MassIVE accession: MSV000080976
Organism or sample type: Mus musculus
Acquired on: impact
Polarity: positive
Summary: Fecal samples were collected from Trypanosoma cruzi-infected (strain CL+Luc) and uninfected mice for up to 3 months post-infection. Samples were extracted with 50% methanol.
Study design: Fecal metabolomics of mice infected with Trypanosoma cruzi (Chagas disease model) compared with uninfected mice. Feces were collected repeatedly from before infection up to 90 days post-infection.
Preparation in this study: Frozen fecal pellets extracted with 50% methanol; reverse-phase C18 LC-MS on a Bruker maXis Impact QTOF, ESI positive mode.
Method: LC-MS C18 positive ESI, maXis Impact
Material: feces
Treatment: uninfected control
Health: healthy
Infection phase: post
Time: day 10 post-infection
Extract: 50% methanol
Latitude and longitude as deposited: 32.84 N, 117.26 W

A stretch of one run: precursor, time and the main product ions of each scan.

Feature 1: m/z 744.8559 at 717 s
m/z 438.286 intensiteit 3;
m/z 496.837 intensiteit 2;
m/z 703.970 intensiteit 3;
m/z 714.982 intensiteit 2;
m/z 724.989 intensiteit 3;
m/z 725.383 intensiteit 5;
m/z 725.495 intensiteit 95;
m/z 725.736 intensiteit 5;
m/z 725.832 intensiteit 100;
m/z 725.943 intensiteit 3;
m/z 725.990 intensiteit 3;
m/z 726.165 intensiteit 57;
m/z 726.501 intensiteit 23;
m/z 726.836 intensiteit 6;
m/z 727.163 intensiteit 2;
m/z 728.746 intensiteit 2;
m/z 740.839 intensiteit 8;
m/z 741.176 intensiteit 18;
m/z 741.506 intensiteit 11;
m/z 741.849 intensiteit 3;
m/z 742.500 intensiteit 2;
m/z 742.755 intensiteit 3;
m/z 743.004 intensiteit 7;
m/z 743.255 intensiteit 3

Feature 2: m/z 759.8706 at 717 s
m/z 115.079 intensiteit 25;
m/z 117.098 intensiteit 28;
m/z 132.103 intensiteit 25;
m/z 158.970 intensiteit 26;
m/z 186.132 intensiteit 23;
m/z 216.923 intensiteit 22;
m/z 226.956 intensiteit 30;
m/z 273.190 intensiteit 32;
m/z 409.268 intensiteit 34;
m/z 431.279 intensiteit 50;
m/z 433.279 intensiteit 51;
m/z 438.288 intensiteit 26;
m/z 460.300 intensiteit 26;
m/z 467.317 intensiteit 38;
m/z 505.337 intensiteit 31;
m/z 525.351 intensiteit 30;
m/z 554.381 intensiteit 26;
m/z 679.473 intensiteit 24;
m/z 737.507 intensiteit 24;
m/z 739.980 intensiteit 23;
m/z 740.179 intensiteit 57;
m/z 740.506 intensiteit 100;
m/z 740.846 intensiteit 41;
m/z 741.173 intensiteit 22;
m/z 745.173 intensiteit 24;
m/z 756.178 intensiteit 31;
m/z 758.007 intensiteit 26

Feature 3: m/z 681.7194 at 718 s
m/z 467.300 intensiteit 24;
m/z 645.421 intensiteit 32;
m/z 667.197 intensiteit 30;
m/z 667.438 intensiteit 36;
m/z 678.205 intensiteit 100;
m/z 678.448 intensiteit 81;
m/z 678.705 intensiteit 46;
m/z 678.941 intensiteit 23;
m/z 679.458 intensiteit 86

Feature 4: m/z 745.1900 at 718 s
m/z 409.769 intensiteit 1;
m/z 439.297 intensiteit 2;
m/z 467.301 intensiteit 1;
m/z 496.331 intensiteit 2;
m/z 496.828 intensiteit 1;
m/z 505.327 intensiteit 2;
m/z 525.345 intensiteit 2;
m/z 554.875 intensiteit 2;
m/z 621.409 intensiteit 1;
m/z 679.460 intensiteit 1;
m/z 692.716 intensiteit 1;
m/z 703.972 intensiteit 1;
m/z 704.232 intensiteit 1;
m/z 724.740 intensiteit 1;
m/z 725.498 intensiteit 45;
m/z 725.637 intensiteit 1;
m/z 725.738 intensiteit 4;
m/z 725.831 intensiteit 48;
m/z 725.984 intensiteit 3;
m/z 726.168 intensiteit 32;
m/z 726.503 intensiteit 11;
m/z 726.837 intensiteit 5;
m/z 727.172 intensiteit 2;
m/z 728.980 intensiteit 2;
m/z 737.514 intensiteit 1;
m/z 741.178 intensiteit 1;
m/z 741.516 intensiteit 5;
m/z 741.846 intensiteit 1;
m/z 742.513 intensiteit 2;
m/z 742.752 intensiteit 2;
m/z 743.002 intensiteit 4;
m/z 743.261 intensiteit 4;
m/z 743.516 intensiteit 2;
m/z 745.179 intensiteit 100

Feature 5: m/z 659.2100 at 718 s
m/z 90.981 intensiteit 3;
m/z 226.951 intensiteit 4;
m/z 409.269 intensiteit 2;
m/z 644.933 intensiteit 4;
m/z 645.178 intensiteit 10;
m/z 645.430 intensiteit 4;
m/z 655.436 intensiteit 3;
m/z 655.937 intensiteit 49;
m/z 656.190 intensiteit 100;
m/z 656.440 intensiteit 79;
m/z 656.689 intensiteit 36;
m/z 656.940 intensiteit 20;
m/z 657.190 intensiteit 11;
m/z 657.440 intensiteit 4

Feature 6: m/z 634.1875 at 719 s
m/z 90.980 intensiteit 43;
m/z 158.968 intensiteit 70;
m/z 176.069 intensiteit 33;
m/z 226.955 intensiteit 100;
m/z 519.340 intensiteit 31

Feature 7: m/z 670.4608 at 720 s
m/z 216.925 intensiteit 13;
m/z 226.949 intensiteit 14;
m/z 655.932 intensiteit 13;
m/z 656.185 intensiteit 24;
m/z 656.435 intensiteit 15;
m/z 656.940 intensiteit 9;
m/z 666.706 intensiteit 15;
m/z 666.951 intensiteit 61;
m/z 667.062 intensiteit 9;
m/z 667.199 intensiteit 95;
m/z 667.448 intensiteit 100;
m/z 667.697 intensiteit 61;
m/z 667.950 intensiteit 22;
m/z 668.120 intensiteit 13;
m/z 668.195 intensiteit 12;
m/z 668.460 intensiteit 14

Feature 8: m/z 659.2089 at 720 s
m/z 216.924 intensiteit 2;
m/z 380.254 intensiteit 3;
m/z 644.939 intensiteit 7;
m/z 645.181 intensiteit 8;
m/z 645.438 intensiteit 5;
m/z 645.693 intensiteit 3;
m/z 655.937 intensiteit 49;
m/z 656.187 intensiteit 100;
m/z 656.439 intensiteit 60;
m/z 656.691 intensiteit 30;
m/z 656.939 intensiteit 21;
m/z 657.191 intensiteit 5;
m/z 657.449 intensiteit 5;
m/z 657.563 intensiteit 2

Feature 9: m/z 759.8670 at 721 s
m/z 117.095 intensiteit 91;
m/z 216.925 intensiteit 57;
m/z 226.954 intensiteit 82;
m/z 373.234 intensiteit 44;
m/z 389.254 intensiteit 41;
m/z 402.250 intensiteit 47;
m/z 402.757 intensiteit 50;
m/z 409.268 intensiteit 74;
m/z 431.279 intensiteit 84;
m/z 433.278 intensiteit 46;
m/z 438.290 intensiteit 100;
m/z 460.303 intensiteit 67;
m/z 467.308 intensiteit 88;
m/z 467.808 intensiteit 54;
m/z 489.323 intensiteit 88;
m/z 496.326 intensiteit 64;
m/z 518.337 intensiteit 65;
m/z 518.846 intensiteit 46;
m/z 525.858 intensiteit 46;
m/z 547.875 intensiteit 46;
m/z 554.877 intensiteit 56;
m/z 723.495 intensiteit 48;
m/z 737.502 intensiteit 80;
m/z 740.499 intensiteit 74;
m/z 745.172 intensiteit 57

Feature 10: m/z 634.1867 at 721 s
m/z 158.967 intensiteit 81;
m/z 163.003 intensiteit 24;
m/z 226.955 intensiteit 100;
m/z 467.828 intensiteit 23;
m/z 496.330 intensiteit 27;
m/z 525.358 intensiteit 39;
m/z 605.032 intensiteit 24;
m/z 632.433 intensiteit 25

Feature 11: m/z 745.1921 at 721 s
m/z 117.096 intensiteit 5;
m/z 273.189 intensiteit 6;
m/z 371.242 intensiteit 6;
m/z 380.250 intensiteit 7;
m/z 409.270 intensiteit 17;
m/z 409.764 intensiteit 6;
m/z 438.288 intensiteit 12;
m/z 438.794 intensiteit 10;
m/z 447.299 intensiteit 10;
m/z 467.309 intensiteit 14;
m/z 467.810 intensiteit 11;
m/z 496.331 intensiteit 13;
m/z 496.831 intensiteit 6;
m/z 505.333 intensiteit 7;
m/z 525.348 intensiteit 12;
m/z 525.846 intensiteit 7;
m/z 554.368 intensiteit 11;
m/z 612.406 intensiteit 6;
m/z 621.416 intensiteit 7;
m/z 679.458 intensiteit 11;
m/z 725.495 intensiteit 100;
m/z 725.832 intensiteit 94;
m/z 726.163 intensiteit 56;
m/z 726.496 intensiteit 19;
m/z 726.834 intensiteit 12;
m/z 728.735 intensiteit 6;
m/z 728.990 intensiteit 5;
m/z 737.495 intensiteit 10;
m/z 741.503 intensiteit 6;
m/z 742.503 intensiteit 6;
m/z 742.755 intensiteit 13;
m/z 743.001 intensiteit 15;
m/z 743.260 intensiteit 12;
m/z 743.500 intensiteit 12

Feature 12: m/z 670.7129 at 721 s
m/z 158.969 intensiteit 19;
m/z 226.955 intensiteit 23;
m/z 655.948 intensiteit 16;
m/z 656.181 intensiteit 29;
m/z 666.725 intensiteit 16;
m/z 667.195 intensiteit 100;
m/z 667.448 intensiteit 88;
m/z 667.697 intensiteit 70;
m/z 667.950 intensiteit 27;
m/z 669.132 intensiteit 19
